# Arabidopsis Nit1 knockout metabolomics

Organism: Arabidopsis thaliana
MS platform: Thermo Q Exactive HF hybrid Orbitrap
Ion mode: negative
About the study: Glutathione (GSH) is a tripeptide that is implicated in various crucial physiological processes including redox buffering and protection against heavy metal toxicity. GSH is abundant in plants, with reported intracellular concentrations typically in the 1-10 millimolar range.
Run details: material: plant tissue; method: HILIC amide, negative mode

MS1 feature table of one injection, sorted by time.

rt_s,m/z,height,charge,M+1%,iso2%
283,61.986,7.1e5,-,-,-
283,113.990,6.5e5,-,-,-
283,133.013,4.8e5,-,-,-
283,284.078,4.6e5,-,-,-
283,67.018,3.5e5,-,-,-
283,61.996,3.0e5,-,-,-
283,91.002,2.0e6,-,-,-
283,304.068,1.9e6,1,14,-
283,281.088,1.7e6,1,10,-
283,330.083,1.6e6,1,16,-
283,130.050,1.3e6,-,-,-
283,521.203,1.1e6,1,25,-
283,322.078,6.8e5,-,-,-
283,116.927,5.6e5,-,-,-
283,254.028,5.0e5,-,-,-
283,367.063,4.0e5,-,-,-
283,253.942,3.9e5,-,-,-
283,567.209,3.7e5,-,-,-
283,347.073,3.5e5,-,-,-
283,290.945,3.5e5,-,-,-
283,98.989,3.4e5,-,-,-
283,259.119,3.3e5,-,-,-
283,381.083,2.9e5,-,-,-
283,200.056,2.5e5,-,-,-
283,305.088,6.1e5,-,-,-
283,122.024,5.5e5,-,-,-
283,163.024,4.8e5,-,-,-
283,272.026,3.7e5,-,-,-
283,146.965,2.7e5,-,-,-
283,88.039,2.6e5,-,-,-
284,115.069,1.5e6,-,-,-
284,91.002,1.9e6,-,-,-
284,347.098,3.6e5,-,-,-
284,301.093,2.6e5,-,-,-
285,71.013,3.7e6,-,-,-
285,146.938,3.0e5,-,-,-
285,399.094,9.4e5,-,-,-
285,222.077,8.4e5,-,-,-
285,414.104,5.7e5,-,-,-
285,197.056,5.5e5,-,-,-
